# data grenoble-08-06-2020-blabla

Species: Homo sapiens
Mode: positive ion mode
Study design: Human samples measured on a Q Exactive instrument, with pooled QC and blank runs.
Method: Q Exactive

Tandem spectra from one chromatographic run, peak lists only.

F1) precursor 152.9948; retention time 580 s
mz,intensity
70.9424,26
70.9585,10
79.9970,10
88.0047,24
88.9527,10
89.0024,99
97.0098,19
98.0076,84
100.0145,31
101.0112,16
107.0129,6
109.0195,10
111.0204,19
111.9685,31
111.9846,6
112.0181,100
115.9640,6
117.9595,19
129.9789,24
135.9699,15
140.9751,8
152.9946,8

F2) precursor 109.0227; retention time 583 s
mz,intensity
74.9982,2
77.0015,7
77.9993,2
86.0068,100
87.0045,29
95.0121,16
96.0094,3
98.0138,9
109.0224,5

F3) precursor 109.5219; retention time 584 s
mz,intensity
72.9377,2
77.9993,10
86.0069,7
87.0045,100
96.0097,16

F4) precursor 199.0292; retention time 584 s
mz,intensity
55.9351,7
67.0914,3
74.0970,17
78.9976,9
88.9688,2
97.0079,21
100.0758,4
106.9921,37
125.0025,100
128.9506,12
130.0077,6
135.9453,4
146.9610,9
148.0183,12
153.9554,4
158.0026,49
158.9610,7
169.9774,3
176.0131,41
176.9716,4
199.0287,3

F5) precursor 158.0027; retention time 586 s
mz,intensity
55.9352,4
78.9975,11
97.0080,41
106.9922,25
112.1125,3
120.0238,6
125.0025,100
130.0079,6
146.9615,2
148.0182,16
158.0028,2

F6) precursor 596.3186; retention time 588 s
mz,intensity
58.0658,6
59.0737,9
60.0815,6
86.0969,28
104.1074,5
124.9998,16
184.0731,100
222.0884,12
240.0985,2
268.0943,3
282.1093,5
340.1142,4
359.0966,8
396.1762,3
440.2031,7
443.1906,13
596.3189,28

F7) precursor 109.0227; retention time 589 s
mz,intensity
67.0549,2
70.9425,2
74.9982,5
77.0016,6
77.9995,2
86.0069,100
87.0045,22
95.0121,12
96.0098,5
98.0138,10
109.0227,4

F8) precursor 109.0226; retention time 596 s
mz,intensity
70.9425,2
74.9982,4
77.0015,9
77.9993,3
86.0068,100
87.0045,37
95.0120,15
96.0096,6
98.0138,13
109.0225,8

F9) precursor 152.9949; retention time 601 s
mz,intensity
70.9425,25
70.9585,12
79.9971,11
88.0047,26
88.9529,9
89.0025,100
97.0099,20
98.0076,92
100.0147,29
101.0117,17
109.0195,7
110.0169,6
111.0205,16
111.9686,30
111.9846,7
112.0182,94
115.9641,7
117.9596,24
129.9790,22
135.9699,15
140.9751,10
152.9948,8

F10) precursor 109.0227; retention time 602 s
mz,intensity
70.9424,2
74.9982,5
77.0016,10
77.9992,3
86.0069,100
87.0045,45
95.0121,15
96.0095,5
98.0137,10
109.0228,5

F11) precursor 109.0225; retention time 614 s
mz,intensity
67.0548,3
70.9425,2
74.9980,4
77.0016,8
77.9991,5
86.0069,100
87.0045,56
95.0120,14
96.0095,6
98.0138,14
109.0226,8

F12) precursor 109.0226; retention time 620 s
mz,intensity
67.0547,2
70.9425,2
74.9981,4
77.0016,9
77.9992,3
86.0068,100
87.0045,29
95.0119,15
96.0097,3
98.0137,13
109.0224,6

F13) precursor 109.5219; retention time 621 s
mz,intensity
72.9378,2
77.9993,7
86.0068,5
87.0045,100
96.0097,14

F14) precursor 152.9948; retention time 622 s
mz,intensity
70.9424,21
70.9585,10
79.9971,12
83.0495,6
88.0047,26
88.9528,8
89.0024,100
97.0099,23
98.0076,81
100.0146,25
101.0114,15
107.0129,8
109.0197,7
111.0204,16
111.9686,29
112.0181,92
115.9642,6
117.9596,22
129.9789,18
135.9701,13
140.9755,8
152.9948,7

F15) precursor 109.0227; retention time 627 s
mz,intensity
74.9981,6
77.0016,7
86.0069,100
87.0045,27
95.0120,13
96.0097,5
98.0137,13
109.0225,6

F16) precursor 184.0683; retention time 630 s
mz,intensity
56.9428,2
60.0815,20
71.0736,5
72.9376,6
73.9382,2
86.0969,100
90.9478,3
98.9844,10
104.1073,4
113.9641,8
114.9559,2
114.9655,3
116.9718,3
124.9998,67
143.0338,4
160.9716,3

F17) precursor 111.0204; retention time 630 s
mz,intensity
72.9377,5
87.0045,64
88.0046,100
96.0101,4
97.0099,79
98.0076,4
99.0134,13
105.8957,4
111.0204,5

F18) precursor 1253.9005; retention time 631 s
mz,intensity
60.0815,8
71.0735,5
86.0969,36
98.9845,3
104.1073,4
124.9998,23
184.0731,100
1253.9005,29

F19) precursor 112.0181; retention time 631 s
mz,intensity
79.9970,7
83.0860,4
88.0045,16
89.0024,100
97.0100,14
98.0076,80
100.0111,20
101.0120,4
107.0128,6
112.0185,7

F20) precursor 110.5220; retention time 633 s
mz,intensity
67.0645,4
72.9377,3
77.9992,10
87.0045,100
88.0047,9
96.0097,14
97.0099,8
99.0137,2

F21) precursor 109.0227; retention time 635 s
mz,intensity
67.0548,2
71.9408,2
74.9981,4
77.0015,7
77.9992,4
84.0033,2
86.0069,100
87.0045,58
95.0121,15
96.0095,7
98.0138,11
109.0225,8

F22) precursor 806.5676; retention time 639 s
mz,intensity
60.0815,9
71.0736,5
86.0969,43
98.9845,3
104.1071,4
124.9998,23
146.9814,6
184.0731,100
806.5635,67

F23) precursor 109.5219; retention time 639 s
mz,intensity
72.9378,2
77.9993,9
86.0069,6
87.0045,100
96.0097,16

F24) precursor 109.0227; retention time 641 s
mz,intensity
67.0549,3
71.9408,3
74.9981,7
77.0017,9
77.9995,3
86.0069,100
87.0045,26
88.9528,2
95.0120,15
96.0097,3
98.0138,14
109.0227,7

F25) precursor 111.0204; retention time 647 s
mz,intensity
77.9993,4
87.0045,61
88.0046,100
96.0098,9
97.0099,76
99.0133,15
99.9993,4
100.0113,6
106.0151,6
111.0202,3

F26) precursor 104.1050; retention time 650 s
mz,intensity
58.0659,32
60.0815,19
82.0003,4
96.9528,4
104.1073,100

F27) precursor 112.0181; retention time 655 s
mz,intensity
55.0550,4
70.9918,3
79.9969,3
83.0860,7
84.0813,4
88.0047,16
89.0024,100
91.0062,3
97.0102,11
98.0075,85
100.0112,24
101.0114,7
107.0127,7
108.0028,3
112.0179,14

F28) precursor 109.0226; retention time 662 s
mz,intensity
67.0550,4
70.9425,2
74.9983,7
77.0016,9
77.9994,4
86.0069,100
87.0045,44
89.0092,2
95.0121,16
96.0097,9
98.0139,15
109.0226,9

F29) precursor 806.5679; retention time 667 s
mz,intensity
60.0815,9
71.0736,4
86.0969,42
98.9845,3
104.1073,4
124.9998,25
146.9817,3
184.0732,100
806.5649,62

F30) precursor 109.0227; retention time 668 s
mz,intensity
67.0548,3
70.9425,3
71.9408,2
74.9981,6
77.0016,9
77.9992,5
81.0706,2
84.0033,2
86.0069,100
87.0045,46
95.0120,14
96.0097,7
98.0139,16
109.0227,9

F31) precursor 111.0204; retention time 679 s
mz,intensity
78.9996,3
87.0046,58
88.0047,100
96.0095,6
97.0099,81
99.0141,20
100.0113,4
100.9636,3
106.0149,8
111.0201,4

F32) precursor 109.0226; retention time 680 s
mz,intensity
67.0549,3
74.9983,5
77.0017,6
77.9993,3
84.0034,2
86.0069,100
87.0045,37
95.0120,15
96.0097,5
98.0139,19
109.0225,8

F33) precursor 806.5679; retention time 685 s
mz,intensity
60.0815,8
71.0736,5
86.0969,40
98.9844,3
104.1072,4
124.9998,23
146.9815,3
184.0731,100
806.5646,61

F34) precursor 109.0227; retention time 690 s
mz,intensity
67.0548,3
71.9408,2
74.9983,5
77.0016,8
77.9993,3
86.0069,100
87.0045,39
89.0088,3
95.0121,15
96.0099,7
98.0139,21
109.0226,8

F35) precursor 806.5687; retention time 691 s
mz,intensity
60.0815,8
71.0736,4
86.0969,40
98.9845,3
104.1073,4
124.9999,22
146.9814,3
184.0732,100
806.5647,62

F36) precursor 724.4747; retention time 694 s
mz,intensity
60.0815,7
71.0736,4
81.0704,2
86.0969,36
98.9844,3
104.1073,4
124.9999,22
184.0732,100
364.2598,3
688.4529,46
706.4604,3
724.4757,14

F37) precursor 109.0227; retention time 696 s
mz,intensity
67.0548,4
70.9424,3
74.9982,5
77.0017,9
77.9996,3
86.0069,100
87.0045,34
89.0088,2
95.0121,13
96.0094,5
98.0138,13
109.0225,7

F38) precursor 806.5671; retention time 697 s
mz,intensity
60.0815,8
71.0736,5
86.0969,44
98.9845,4
104.1073,3
124.9998,24
146.9816,3
184.0732,100
806.5645,62

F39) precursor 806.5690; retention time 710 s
mz,intensity
60.0815,8
71.0736,5
86.0969,42
98.9845,3
104.1072,3
124.9998,23
146.9816,3
184.0732,100
806.5645,57

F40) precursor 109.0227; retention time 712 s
mz,intensity
67.0549,3
71.9408,2
74.9983,8
77.0016,8
77.9993,5
81.0705,2
86.0069,100
87.0045,47
89.0090,3
95.0121,13
96.0098,6
98.0139,19
109.0226,9

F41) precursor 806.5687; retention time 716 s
mz,intensity
60.0815,9
71.0736,5
86.0969,41
98.9845,3
104.1073,3
124.9998,23
146.9816,3
184.0732,100
806.5648,61

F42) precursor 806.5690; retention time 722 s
mz,intensity
60.0815,7
71.0735,5
86.0969,42
98.9844,2
104.1072,2
124.9999,23
146.9813,3
184.0731,100
806.5646,61

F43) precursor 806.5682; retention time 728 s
mz,intensity
60.0815,8
71.0736,4
86.0969,40
98.9845,3
104.1073,4
124.9998,25
146.9817,3
184.0731,100
806.5647,58

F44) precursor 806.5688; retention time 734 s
mz,intensity
60.0815,8
71.0736,4
86.0969,40
98.9846,3
104.1073,3
124.9999,23
146.9816,3
184.0732,100
806.5649,58

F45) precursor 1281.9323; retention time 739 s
mz,intensity
60.0815,8
71.0736,5
86.0969,36
98.9845,4
104.1072,4
124.9998,21
184.0731,100
1281.9309,22

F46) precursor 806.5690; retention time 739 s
mz,intensity
60.0815,8
71.0735,5
86.0969,39
98.9845,3
104.1072,3
124.9998,25
146.9814,2
184.0731,100
806.5647,58

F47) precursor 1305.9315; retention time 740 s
mz,intensity
60.0815,8
71.0736,6
86.0969,38
98.9845,4
104.1073,4
124.9998,23
146.9816,2
184.0731,100
1305.9303,29

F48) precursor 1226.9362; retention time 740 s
mz,intensity
60.0815,8
71.0735,5
86.0969,36
98.9844,4
104.1072,4
124.9998,22
184.0731,100
1226.9373,31

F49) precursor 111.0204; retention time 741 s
mz,intensity
56.9224,4
77.9989,5
78.9993,6
87.0045,45
88.0046,100
96.0096,8
97.0099,79
98.0074,6
99.0134,15
111.0210,9

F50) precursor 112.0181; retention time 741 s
mz,intensity
58.9346,4
83.0862,4
88.0047,12
89.0024,100
96.9459,7
97.0099,15
98.0076,81
100.0114,36
107.0126,5
112.0179,7

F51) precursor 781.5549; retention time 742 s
mz,intensity
57.0706,2
60.0815,7
67.0549,3
71.0736,6
71.0861,2
81.0705,4
86.0969,43
87.1002,5
95.0857,3
98.9845,3
104.1071,3
124.9998,23
146.9815,14
184.0731,83
185.0766,10
781.5540,100

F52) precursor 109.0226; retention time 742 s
mz,intensity
65.9929,2
67.0550,4
71.9408,2
74.9980,6
77.0017,7
77.9993,3
84.0030,3
86.0069,100
87.0045,41
89.0089,3
95.0120,10
96.0094,6
98.0138,23
109.0226,10

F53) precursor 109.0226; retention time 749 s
mz,intensity
67.0550,6
70.9423,2
71.9408,3
74.9981,8
77.0016,11
77.9993,4
81.0703,3
84.0032,4
86.0069,100
87.0045,51
89.0086,3
95.0120,14
96.0096,8
98.0138,19
109.0227,11

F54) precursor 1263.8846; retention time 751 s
mz,intensity
60.0815,7
71.0736,4
86.0969,34
98.9845,3
104.1073,3
124.9998,21
146.9816,2
184.0732,100
782.5674,61

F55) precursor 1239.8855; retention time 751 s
mz,intensity
60.0815,6
71.0736,3
86.0969,31
98.9844,2
104.1072,3
124.9998,18
184.0731,100
758.5676,62

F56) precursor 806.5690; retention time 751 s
mz,intensity
60.0815,8
71.0736,4
86.0969,38
98.9845,3
104.1073,3
124.9998,22
146.9813,2
184.0731,100
806.5648,56

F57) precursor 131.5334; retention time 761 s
mz,intensity
55.8943,5
61.0345,5
69.0706,9
86.0969,100
88.0045,26
93.9344,6
96.9466,6
97.0100,37
111.0202,11
116.0992,5

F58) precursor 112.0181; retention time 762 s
mz,intensity
83.0860,4
84.0810,4
88.0000,3
88.0046,18
89.0023,93
97.0099,11
98.0075,100
99.9702,3
100.0111,35
100.0785,2
101.0108,3
107.0127,11
109.0195,4
112.0182,18

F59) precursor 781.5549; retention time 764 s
mz,intensity
57.0707,3
60.0815,7
67.0548,4
71.0736,6
71.0861,2
81.0704,4
86.0969,46
87.1002,5
95.0858,3
98.9845,3
104.1073,3
124.9998,23
146.9815,14
184.0731,87
185.0765,10
781.5541,100

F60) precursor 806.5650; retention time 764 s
mz,intensity
60.0815,9
71.0736,4
86.0969,40
98.9845,3
104.1073,4
124.9998,24
146.9812,2
184.0731,100
806.5648,57

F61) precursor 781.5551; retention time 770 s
mz,intensity
57.0706,3
60.0815,9
67.0549,3
71.0736,6
81.0704,4
86.0969,46
87.1002,5
95.0859,4
98.9846,3
104.1072,3
124.9998,23
146.9816,17
184.0731,94
185.0766,11
781.5541,100

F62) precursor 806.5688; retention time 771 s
mz,intensity
60.0815,8
71.0736,4
86.0969,41
98.9845,3
104.1073,3
124.9998,22
146.9814,2
184.0731,100
806.5653,58

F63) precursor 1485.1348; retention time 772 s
mz,intensity
56.0502,3
60.0815,10
71.0736,8
86.0969,48
98.9845,6
104.1073,4
124.9998,30
184.0731,100
1485.1343,22
